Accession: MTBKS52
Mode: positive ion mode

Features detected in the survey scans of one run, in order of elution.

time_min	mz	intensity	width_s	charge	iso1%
0.70	185.964	2.7e1	4	-	-
0.70	153.031	2.0e1	4	-	-
0.71	410.921	6.8e1	3	-	-
0.71	526.898	6.2e1	3	-	-
0.71	527.874	5.5e1	3	-	-
0.71	296.947	4.6e1	3	-	-
0.71	265.932	3.3e1	3	-	-
0.71	123.041	3.2e1	3	-	-
0.71	110.263	2.9e1	3	-	-
0.71	297.946	2.8e1	3	-	-
0.71	116.986	2.3e1	4	-	-
0.72	117.947	5.3e1	3	-	-
0.72	133.000	3.9e1	4	-	-
0.72	496.906	3.0e1	3	-	-
0.72	156.013	1.9e1	3	-	-
0.72	587.809	1.5e1	4	-	-
0.73	152.035	2.7e1	4	-	-
0.73	127.023	1.5e1	3	-	-
0.77	1184.462	6.5e1	3	-	-
0.77	680.709	6.1e1	2	-	-
0.77	360.834	5.4e1	2	-	-
0.77	1100.506	5.3e1	3	-	-
0.77	1065.505	4.5e1	3	-	-
0.78	1014.548	7.1e1	3	-	-
0.78	594.743	6.6e1	3	-	-
0.78	846.622	6.5e1	3	-	-
0.78	997.525	4.5e1	3	-	-
0.78	1302.397	4.2e1	2	-	-
0.78	1453.358	3.3e1	3	-	-
0.79	950.551	7.2e1	3	-	-
0.79	966.543	6.5e1	3	-	-
0.79	882.581	5.3e1	3	-	-
0.79	955.545	5.0e1	3	-	-
0.79	1282.403	4.8e1	2	1	78
0.79	720.612	4.5e1	3	-	-
0.79	1108.486	4.4e1	3	-	-
0.79	1300.379	6.6e1	2	-	-
0.79	956.543	6.0e1	2	-	-
0.85	120.064	4.0e1	3	-	-
0.85	320.960	2.5e1	3	-	-
0.86	305.963	1.4e1	4	-	-
0.88	114.972	1.5e1	4	-	-
0.89	204.872	1.5e1	3	-	-
0.92	193.074	5.1e1	4	-	-
0.93	161.091	6.0e1	3	-	-
0.93	149.060	1.8e1	3	-	-
0.94	885.243	6.7e1	2	-	-
0.94	491.181	4.8e1	3	-	-
0.94	708.220	3.8e1	3	-	-
0.94	189.036	3.6e1	7	-	-
0.94	432.174	3.3e1	3	-	-
0.95	783.211	5.7e1	2	-	-
0.95	136.060	5.5e1	3	-	-
0.95	134.046	5.0e1	5	-	-
0.95	1189.428	4.6e1	2	-	-
0.95	503.203	4.6e1	3	-	-
0.95	541.640	4.3e1	3	-	-
0.95	1080.272	4.3e1	2	-	-
0.95	115.039	3.8e1	5	-	-
0.95	112.051	3.3e1	2	-	-
0.95	740.168	2.6e1	3	-	-
0.95	106.051	1.5e1	5	-	-
0.96	217.128	6.0e1	2	-	-
0.96	152.059	4.4e1	3	-	-
0.96	414.045	4.2e1	4	-	-
0.96	696.730	3.1e1	2	-	-
0.98	859.114	5.6e1	5	-	-
0.98	836.112	4.1e1	4	-	-
0.98	337.092	3.7e1	4	-	-
0.98	455.007	2.7e1	3	-	-
0.98	184.071	1.3e1	7	-	-
0.99	277.965	4.6e1	3	-	-
0.99	499.105	3.3e1	5	-	-
0.99	501.024	2.5e1	4	-	-
1.00	322.970	1.8e1	4	-	-
1.00	285.924	1.3e1	5	-	-
1.01	460.203	5.9e1	3	-	-
1.01	129.019	1.2e1	4	-	-
1.01	368.000	2.4e1	4	-	-
1.01	333.958	1.3e1	2	-	-
1.02	210.946	2.0e1	5	-	-
1.02	530.062	1.3e1	3	-	-
1.03	130.049	4.7e1	13	-	-
1.03	127.042	3.4e1	4	-	-
1.03	141.957	1.9e1	4	-	-
1.03	163.097	1.3e1	5	-	-
1.05	143.031	1.7e1	6	-	-
1.06	105.110	1.6e1	11	-	-
1.07	230.990	2.6e1	9	-	-
1.07	138.057	1.1e1	5	-	-
1.07	102.054	1.1e1	8	-	-
1.07	321.964	2.2e1	5	-	-
1.08	277.030	4.9e1	7	-	-
1.09	205.952	3.3e1	7	-	-
1.09	229.971	1.2e1	6	-	-
1.10	231.971	1.7e1	8	-	-
1.10	279.027	1.2e1	5	-	-
1.11	277.963	6.9e1	4	-	-
1.11	172.980	1.2e1	4	-	-
1.12	323.998	1.6e1	5	-	-
1.13	157.011	3.2e1	9	-	-
1.13	334.966	2.0e1	4	-	-
1.13	139.036	1.5e1	4	-	-
1.17	325.040	3.8e1	5	-	-
1.17	113.963	2.4e1	15	-	-
1.18	276.117	5.4e1	4	-	-
1.18	127.036	1.3e1	3	-	-
1.18	259.968	1.8e1	7	-	-
1.19	147.072	2.1e1	4	-	-
1.20	134.044	1.1e1	5	-	-
1.22	129.018	1.5e1	8	-	-
1.23	130.965	2.1e1	14	-	-
1.24	128.954	3.2e1	4	-	-
1.24	113.966	2.9e1	6	-	-
1.24	115.043	2.0e1	7	-	-
1.24	101.024	1.5e1	3	-	-
1.27	275.989	2.8e1	6	-	-
1.28	141.958	4.5e1	9	-	-
1.30	115.036	2.6e1	6	-	-
1.30	130.048	2.0e1	7	-	-
1.30	145.966	1.7e1	5	-	-
1.30	402.001	1.2e1	3	-	-
1.31	219.100	4.9e1	4	-	-
1.31	146.094	4.0e1	4	-	-
1.31	136.058	3.8e1	5	-	-
1.31	189.040	2.5e1	7	-	-
1.31	157.009	2.0e1	8	-	-
1.32	113.961	2.2e1	3	-	-
1.32	148.056	2.1e1	5	-	-
1.33	364.061	6.2e1	3	-	-
1.33	161.092	5.9e1	3	-	-
1.34	261.060	2.0e1	6	-	-
1.35	247.041	1.3e1	6	-	-
1.35	260.969	1.1e1	5	-	-
1.36	157.016	2.1e1	3	-	-
1.36	117.936	1.3e1	8	-	-
1.37	242.988	5.9e1	2	-	-
1.37	141.016	1.7e1	4	-	-
1.37	285.953	1.5e1	5	-	-
1.37	329.917	1.2e1	3	-	-
1.38	222.057	2.3e1	5	-	-
1.38	219.128	1.1e1	3	-	-
1.39	115.041	2.3e1	5	-	-
1.39	147.079	1.3e1	4	-	-
1.40	128.952	2.7e1	7	-	-
1.40	113.965	3.0e1	8	-	-
1.43	141.957	5.2e1	8	-	-
1.43	130.052	2.0e1	3	-	-
1.44	104.052	4.1e1	4	-	-
1.44	158.962	3.8e1	7	-	-
1.44	465.972	1.9e1	6	-	-
1.45	143.959	1.1e1	5	-	-
1.45	128.950	2.6e1	4	-	-
1.48	141.018	6.5e1	4	-	-
1.48	405.986	6.2e1	3	-	-
1.48	189.037	2.3e1	5	-	-
1.48	148.060	1.9e1	11	-	-
1.48	171.025	1.1e1	4	-	-
1.49	227.018	6.8e1	5	-	-
1.49	247.130	4.2e1	3	-	-
1.49	116.069	1.4e1	4	-	-
1.49	244.983	1.2e1	4	-	-
1.50	322.081	6.5e1	7	2	28
1.50	415.091	1.1e1	3	-	-
1.50	589.060	1.1e1	3	-	-
1.51	175.025	6.9e1	3	-	-
1.51	147.029	5.7e1	3	-	-
1.51	409.020	3.8e1	3	-	-
1.51	391.981	3.1e1	3	-	-
1.51	442.977	2.8e1	3	-	-
1.51	289.977	1.2e1	5	-	-
1.51	215.014	6.3e1	3	-	-
1.51	287.977	2.9e1	4	-	-
1.51	347.978	1.7e1	3	-	-
1.51	202.955	1.1e1	7	-	-
1.52	229.158	4.8e1	5	-	-
1.52	248.033	2.2e1	3	-	-
1.53	201.953	3.8e1	6	-	-
1.53	346.119	2.3e1	3	-	-
1.54	143.955	1.9e1	5	-	-
1.54	117.938	1.1e1	3	-	-
1.55	147.077	1.1e1	3	-	-
1.57	113.965	3.4e1	12	-	-
1.58	256.132	3.0e1	5	-	-
1.59	130.045	3.4e1	5	-	-
1.59	157.017	1.8e1	5	-	-
1.61	130.051	3.3e1	11	-	-
1.62	159.967	1.1e1	2	-	-
1.63	292.135	1.6e1	7	-	-
1.64	228.963	3.8e1	3	-	-
1.65	189.035	1.1e1	4	-	-
1.66	186.960	2.0e1	11	-	-
1.66	114.972	1.1e1	4	-	-
1.67	158.960	5.7e1	12	-	-
1.67	129.020	2.5e1	3	-	-
1.67	139.007	2.1e1	4	-	-
1.67	127.038	1.6e1	6	-	-
1.70	143.958	1.9e1	13	-	-
1.70	114.077	1.1e1	5	-	-
1.72	112.960	1.1e1	4	-	-
1.74	117.935	2.5e1	10	-	-
1.76	322.587	2.2e1	5	-	-
1.77	130.048	3.5e1	6	-	-
1.78	141.959	6.3e1	23	-	-
1.81	643.172	5.9e1	4	-	-
1.81	538.124	1.9e1	6	-	-
1.83	114.969	2.1e1	7	-	-
1.85	229.149	5.4e1	4	-	-
1.85	297.105	1.5e1	3	-	-
1.85	145.936	1.1e1	3	-	-
1.86	158.960	6.3e1	10	-	-
1.88	137.079	2.9e1	3	-	-
1.88	298.564	2.7e1	3	-	-
1.88	145.965	1.1e1	3	-	-
1.89	130.050	3.9e1	9	-	-
1.89	450.194	1.6e1	3	-	-
1.89	289.969	7.0e1	2	-	-
1.89	189.959	4.7e1	4	-	-
1.89	355.070	4.4e1	4	-	-
1.90	269.159	5.6e1	4	-	-
1.90	241.155	3.8e1	7	-	-
1.94	128.954	4.2e1	6	-	-
1.94	142.049	2.3e1	4	-	-
1.94	169.010	4.3e1	4	-	-
1.95	145.928	1.2e1	6	-	-
1.96	141.961	4.0e1	4	-	-
1.97	133.105	4.7e1	4	-	-
1.98	137.063	1.4e1	4	-	-
1.98	247.124	1.2e1	3	-	-
1.99	229.157	2.7e1	6	-	-
2.02	233.148	3.2e1	2	-	-
2.03	145.933	1.6e1	4	-	-
2.04	780.298	1.7e1	4	-	-
2.05	133.105	5.7e1	3	-	-
2.05	447.195	1.3e1	3	-	-
2.05	193.124	1.2e1	3	-	-
2.11	128.951	5.0e1	5	1	12
2.11	141.958	5.6e1	21	-	-
2.11	334.157	3.1e1	4	-	-
2.11	143.957	1.2e1	5	-	-
2.14	171.028	4.3e1	3	-	-
2.15	145.924	1.1e1	4	-	-
2.16	186.961	2.6e1	6	-	-
2.21	568.137	5.7e1	3	-	-
2.21	111.018	1.7e1	12	-	-
2.23	114.975	1.2e1	4	-	-
2.25	141.960	5.1e1	22	-	-
2.26	128.954	4.2e1	13	-	-
2.26	306.029	2.2e1	4	-	-
2.31	186.955	2.8e1	4	-	-
2.31	539.130	1.9e1	3	-	-
2.32	189.123	2.8e1	4	-	-
2.36	130.964	5.1e1	5	-	-
2.38	130.967	5.0e1	20	-	-
2.40	128.952	4.1e1	10	-	-
2.41	113.964	5.7e1	57	-	-
2.43	121.083	1.9e1	2	-	-
2.44	305.119	5.8e1	3	-	-
2.45	114.969	1.4e1	5	-	-
2.46	247.131	6.1e1	4	-	-
2.46	186.957	2.7e1	7	-	-
2.46	138.058	1.4e1	4	-	-
2.46	102.096	1.2e1	4	-	-
2.50	434.155	1.5e1	3	-	-
2.52	114.974	1.4e1	9	-	-
2.52	117.940	1.1e1	3	-	-
2.55	131.049	6.2e1	4	-	-
2.55	103.054	3.9e1	3	-	-
2.55	168.096	2.5e1	2	-	-
2.56	149.057	3.7e1	3	-	-
2.56	107.049	1.9e1	3	-	-
2.59	145.931	1.9e1	5	-	-
2.60	141.956	4.9e1	5	1	15
2.63	117.936	1.5e1	5	-	-
2.65	117.933	1.1e1	8	-	-
2.66	130.966	5.0e1	26	-	-
2.66	370.000	5.0e1	5	-	-
2.66	114.076	1.1e1	6	-	-
2.66	227.103	2.2e1	4	-	-
2.67	261.036	2.5e1	3	-	-
2.67	114.969	1.6e1	6	-	-
2.68	281.149	5.5e1	4	-	-
2.71	221.119	4.1e1	3	-	-
2.72	157.997	1.1e1	4	-	-
2.73	290.164	1.4e1	3	-	-
2.75	128.951	5.4e1	33	-	-
2.75	279.140	2.6e1	3	-	-
2.76	158.083	2.1e1	7	-	-
2.79	145.932	1.9e1	5	-	-
2.85	203.137	6.0e1	2	-	-
2.86	186.957	3.0e1	15	-	-
2.87	182.969	1.1e1	6	-	-
2.88	113.963	5.4e1	4	-	-
2.88	199.058	1.2e1	3	-	-
2.89	145.932	1.5e1	8	-	-
2.91	143.959	1.3e1	7	-	-
2.93	111.019	2.6e1	40	-	-
2.93	114.972	1.1e1	6	-	-
2.95	314.185	1.7e1	3	-	-
2.96	114.975	1.1e1	5	-	-
2.96	117.938	1.1e1	4	-	-
2.97	466.062	2.6e1	4	-	-
2.99	158.004	1.3e1	8	-	-
2.99	141.960	4.5e1	18	-	-
2.99	235.060	1.2e1	4	-	-
3.01	113.965	5.3e1	13	-	-
3.01	186.953	3.2e1	5	-	-
3.04	298.097	4.6e1	3	-	-
3.10	229.157	4.1e1	3	-	-
3.10	112.957	1.2e1	5	-	-
3.13	145.928	1.7e1	6	-	-
3.14	128.952	5.2e1	12	-	-
3.14	186.955	3.3e1	6	-	-
3.15	114.972	1.4e1	10	-	-
3.15	128.949	4.7e1	8	-	-
3.15	110.017	1.3e1	6	-	-
3.16	159.961	1.6e1	7	-	-
3.17	130.966	5.8e1	32	-	-
3.20	209.092	2.8e1	3	-	-
3.20	146.059	2.5e1	4	-	-
3.20	237.085	1.7e1	3	-	-
3.20	100.506	1.1e1	9	-	-
3.20	192.066	2.4e1	2	-	-
3.22	593.191	3.0e1	2	-	-
3.22	114.976	1.2e1	5	-	-
3.23	207.061	3.3e1	3	-	-
3.24	307.170	5.6e1	3	-	-
3.24	140.049	1.6e1	3	-	-
3.26	115.968	1.3e1	3	-	-
3.27	186.953	3.0e1	5	-	-
3.28	128.955	4.9e1	6	-	-
3.28	139.983	1.1e1	4	-	-
3.31	111.980	1.2e1	6	-	-
3.31	141.957	4.5e1	12	-	-
3.31	277.113	1.3e1	2	-	-
3.33	114.970	1.2e1	7	-	-
3.36	110.018	1.4e1	6	-	-
3.37	599.169	4.2e1	4	-	-
3.41	599.151	4.4e1	4	-	-
3.41	111.983	1.2e1	4	-	-
3.42	149.950	1.4e1	5	-	-
3.42	112.963	1.4e1	4	-	-
3.48	595.167	1.4e1	3	-	-
3.49	141.957	3.5e1	6	-	-
3.49	111.018	3.3e1	24	-	-
3.51	612.155	2.0e1	5	-	-
3.53	141.961	4.2e1	20	-	-
3.53	114.968	1.1e1	3	-	-
3.54	112.019	1.1e1	4	-	-
3.56	347.133	6.4e1	2	-	-
3.56	163.100	3.1e1	3	-	-
3.56	342.176	2.1e1	2	-	-
3.57	127.076	2.5e1	2	-	-
3.58	438.189	4.2e1	3	-	-
3.60	635.062	4.6e1	3	-	-
3.60	111.982	1.2e1	5	-	-
3.61	1215.206	5.3e1	4	-	-
3.61	597.134	2.8e1	3	-	-
3.61	600.123	1.7e1	3	-	-
3.61	682.085	1.3e1	4	-	-
3.61	694.106	1.1e1	3	-	-
3.62	1219.249	1.2e1	4	-	-
3.64	130.162	1.7e1	6	-	-
3.64	169.983	1.5e1	4	-	-
3.65	112.964	1.3e1	4	-	-
3.67	186.955	3.5e1	10	-	-
3.67	436.171	2.9e1	5	-	-
3.68	727.212	1.7e1	3	-	-
3.69	479.079	3.3e1	2	-	-
3.70	113.965	5.9e1	65	-	-
3.70	128.951	5.2e1	30	-	-
3.70	263.143	2.0e1	5	-	-
3.71	401.161	6.2e1	2	-	-
3.73	143.960	1.1e1	4	-	-
3.74	141.957	3.9e1	9	-	-
3.74	112.017	1.3e1	4	-	-
3.75	111.980	1.5e1	3	-	-
3.75	110.022	1.2e1	3	-	-
3.77	209.118	1.2e1	3	-	-
3.78	596.147	2.8e1	4	-	-
3.78	452.157	2.0e1	3	-	-
3.79	634.564	1.9e1	6	-	-
3.80	598.145	2.6e1	5	-	-
3.80	610.097	2.0e1	4	-	-
3.80	1194.275	1.6e1	3	-	-
3.81	680.062	7.0e1	6	-	-
3.81	681.068	5.6e1	5	-	-
3.81	1795.347	5.4e1	2	1	51
3.81	1217.204	3.6e1	2	-	-
3.81	1739.432	2.2e1	2	-	-
3.81	318.040	2.1e1	3	-	-
3.81	1185.267	1.6e1	4	-	-
3.81	1764.376	1.4e1	2	-	-
3.81	1775.408	1.1e1	4	-	-
3.81	924.628	2.0e1	4	-	-
3.82	680.072	7.1e1	4	-	-
3.85	727.200	4.5e1	3	-	-
3.85	186.958	3.0e1	3	-	-
3.85	431.269	1.2e1	3	-	-
3.86	110.017	1.2e1	3	-	-
